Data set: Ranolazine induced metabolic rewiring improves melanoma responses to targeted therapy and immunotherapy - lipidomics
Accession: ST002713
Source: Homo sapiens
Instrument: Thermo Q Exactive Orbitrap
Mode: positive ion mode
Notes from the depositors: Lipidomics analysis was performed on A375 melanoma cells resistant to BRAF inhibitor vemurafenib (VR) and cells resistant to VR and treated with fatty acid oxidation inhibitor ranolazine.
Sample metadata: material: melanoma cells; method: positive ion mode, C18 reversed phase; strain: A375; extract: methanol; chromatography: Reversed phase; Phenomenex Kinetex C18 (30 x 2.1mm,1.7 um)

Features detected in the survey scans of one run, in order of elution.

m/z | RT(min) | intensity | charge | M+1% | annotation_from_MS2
714.6178 | 3.56 | 3.1e7 | 1 | 56 | CE 22:6, C49H76O2 [M+NH4]+
922.7844 | 3.56 | 2.8e7 | 1 | 62 |
948.7996 | 3.56 | 2.2e7 | 1 | 67 |
872.7688 | 3.56 | 1.4e7 | 1 | 57 |
974.8144 | 3.56 | 1.2e7 | 1 | 65 |
910.7847 | 3.56 | 6.0e6 | 1 | 64 |
860.7692 | 3.56 | 4.8e6 | 1 | 61 | C54H98O6 [M+NH4]+
936.8000 | 3.56 | 4.6e6 | 1 | 70 |
884.7693 | 3.56 | 3.2e6 | 1 | 67 |
834.7537 | 3.56 | 3.0e6 | 1 | 60 |
235.2380 | 3.56 | 2.6e6 | 1 | 12 |
1024.8305 | 3.56 | 1.8e6 | 1 | 57 |
130.1593 | 3.56 | 1.5e6 | 1 | 10 | C8H20N+
796.7367 | 3.56 | 1.3e6 | 1 | 57 |
986.8151 | 3.56 | 1.2e6 | 1 | 83 |
549.4878 | 3.56 | 1.1e6 | 1 | 32 |
664.6026 | 3.56 | 8.9e5 | 1 | 42 |
1050.8450 | 3.56 | 8.3e5 | 1 | 48 |
250.2570 | 3.56 | 5.8e5 | - | - |
697.5909 | 3.56 | 5.1e5 | - | - |
523.4723 | 3.56 | 4.1e5 | - | - |
716.6329 | 3.58 | 3.6e7 | 1 | 53 |
924.7994 | 3.58 | 3.6e7 | 1 | 64 | TG 56:6, C59H102O6 [M+NH4]+
898.7840 | 3.58 | 2.8e7 | 1 | 59 |
874.7845 | 3.58 | 2.7e7 | 1 | 62 |
950.8150 | 3.58 | 2.3e7 | 1 | 60 |
848.7692 | 3.58 | 1.9e7 | 1 | 57 |
690.6179 | 3.58 | 1.6e7 | 1 | 52 |
822.7534 | 3.58 | 7.4e6 | 1 | 61 | TG 48:1, C51H96O6 [M+NH4]+
1000.8300 | 3.58 | 6.7e6 | 1 | 70 | C65H106O6 [M+NH4]+
912.7990 | 3.58 | 5.2e6 | 1 | 65 |
887.7876 | 3.58 | 2.4e6 | - | - |
1026.8460 | 3.58 | 1.9e6 | 1 | 74 |
962.8158 | 3.58 | 1.9e6 | 1 | 85 |
575.5032 | 3.58 | 1.1e6 | 1 | 42 |
988.8299 | 3.58 | 1.1e6 | 1 | 90 |
601.5188 | 3.58 | 7.1e5 | 1 | 37 |
1052.8613 | 3.58 | 5.8e5 | 1 | 59 |
147.1168 | 3.58 | 5.8e5 | - | - |
1015.8439 | 3.58 | 4.4e5 | - | - |
625.5193 | 3.58 | 3.9e5 | 1 | 37 |
926.8140 | 3.60 | 2.9e7 | 1 | 59 |
900.7990 | 3.60 | 2.2e7 | 1 | 62 |
862.7850 | 3.60 | 7.9e6 | 1 | 56 |
888.8003 | 3.60 | 7.2e6 | 1 | 62 |
1002.8450 | 3.60 | 5.3e6 | 1 | 72 |
977.8343 | 3.60 | 5.0e6 | - | - |
666.6180 | 3.60 | 2.4e6 | 1 | 51 |
742.6491 | 3.60 | 2.3e6 | 1 | 65 | CE 24:6, C51H80O2 [M+NH4]+
1028.8613 | 3.60 | 2.1e6 | 1 | 75 | C65H115NNaO6+
964.8279 | 3.60 | 2.1e6 | - | - |
965.8309 | 3.60 | 2.1e6 | - | - |
837.7726 | 3.60 | 1.8e6 | 1 | 42 |
991.8455 | 3.60 | 9.5e5 | - | - |
551.5034 | 3.60 | 8.1e5 | 1 | 46 |
175.1481 | 3.60 | 4.5e5 | - | - | C13H19+
699.6069 | 3.60 | 4.4e5 | - | - |
876.8003 | 3.62 | 3.4e7 | 1 | 62 |
902.8150 | 3.62 | 2.6e7 | 1 | 61 | TG 54:3, C57H104O6 [M+NH4]+
952.8298 | 3.62 | 2.1e7 | 1 | 59 |
718.6479 | 3.62 | 2.0e7 | 1 | 54 | CE 22:4, C49H80O2 [M+NH4]+
851.7882 | 3.62 | 8.8e6 | 1 | 32 |
978.8460 | 3.62 | 6.1e6 | 1 | 67 | C63H112NO6+
940.8301 | 3.62 | 3.5e6 | 1 | 79 |
914.8143 | 3.62 | 3.4e6 | 1 | 71 |
865.8034 | 3.62 | 2.8e6 | 1 | 29 |
577.5190 | 3.62 | 2.6e6 | 1 | 40 |
603.5346 | 3.62 | 1.9e6 | 1 | 47 | C39H71O4+
967.8466 | 3.62 | 1.8e6 | 1 | 58 |
946.8769 | 3.62 | 7.0e5 | - | - |
992.8612 | 3.62 | 6.9e5 | - | - |
972.8919 | 3.62 | 6.4e5 | - | - |
1054.8771 | 3.62 | 5.9e5 | 1 | 62 |
1017.8618 | 3.62 | 4.0e5 | 1 | 78 |
1016.8624 | 3.62 | 3.9e5 | - | - |
369.3514 | 3.64 | 6.0e7 | 1 | 29 | C27H45+
744.6646 | 3.64 | 1.2e7 | 1 | 58 |
879.8186 | 3.64 | 8.0e6 | 1 | 30 |
980.8610 | 3.64 | 5.2e6 | 1 | 68 |
891.8190 | 3.64 | 3.8e6 | 1 | 57 |
916.8299 | 3.64 | 2.9e6 | 1 | 69 | C58H110NO6+
668.6338 | 3.64 | 1.6e6 | 1 | 47 |
770.6804 | 3.64 | 1.3e6 | 1 | 49 |
943.8475 | 3.64 | 1.2e6 | - | - |
694.6470 | 3.64 | 1.1e6 | 1 | 40 | C47H84NO2+
605.5504 | 3.64 | 9.6e5 | 1 | 42 |
993.8635 | 3.64 | 8.5e5 | 1 | 70 |
161.1324 | 3.64 | 7.6e5 | - | - | C12H17+
1319.2338 | 3.64 | 6.8e5 | - | - |
1056.8919 | 3.64 | 6.6e5 | 1 | 68 |
579.5351 | 3.64 | 6.5e5 | 1 | 40 |
243.2107 | 3.64 | 6.2e5 | 1 | 17 | C18H27+
257.2262 | 3.64 | 4.5e5 | - | - |
287.2732 | 3.64 | 4.3e5 | - | - | C21H35+
259.2419 | 3.64 | 4.2e5 | - | - |
706.6490 | 3.64 | 4.1e5 | - | - |
746.6796 | 3.66 | 1.4e7 | 1 | 59 | CE 24:4, C51H84O2 [M+NH4]+
1006.8765 | 3.66 | 1.8e6 | 1 | 67 | C65H116NO6+
919.8481 | 3.66 | 1.2e6 | 1 | 35 |
1032.8923 | 3.66 | 1.1e6 | 1 | 63 |
944.8626 | 3.66 | 8.1e5 | 1 | 84 |
1058.9084 | 3.66 | 6.0e5 | 1 | 53 |
1008.8930 | 3.68 | 1.7e6 | 1 | 72 |
773.6998 | 3.68 | 1.6e6 | - | - |
1034.9086 | 3.68 | 9.3e5 | 1 | 62 |
338.3421 | 3.68 | 4.7e5 | - | - | FA 22:1 amide, C22H43NO [M+H]+
155.1545 | 3.68 | 3.9e5 | - | - |
862.8228 | 3.68 | 3.9e5 | - | - |
774.7115 | 3.70 | 5.6e6 | 1 | 60 |
1036.9240 | 3.70 | 7.3e5 | 1 | 55 | C65H123NNaO6+
986.9085 | 3.70 | 6.9e5 | 1 | 68 |
358.2018 | 3.75 | 5.8e5 | - | - |
169.0861 | 3.83 | 3.9e5 | - | - | C9H13O3+
376.2123 | 4.44 | 7.3e5 | - | - | C21H30NO5+
209.1175 | 4.72 | 6.1e5 | 1 | 13 | C12H17O3+
394.2230 | 4.75 | 8.5e5 | 1 | 24 |
132.1385 | 4.79 | 1.3e7 | 1 | 8 | C7H18NO+
249.2539 | 4.79 | 6.8e6 | 1 | 14 |
263.2696 | 4.79 | 2.7e6 | 1 | 15 |
146.1542 | 4.79 | 1.3e6 | - | - | C8H20NO+
235.2383 | 4.81 | 6.2e6 | 1 | 13 |
221.2227 | 4.81 | 1.3e6 | 1 | 13 |
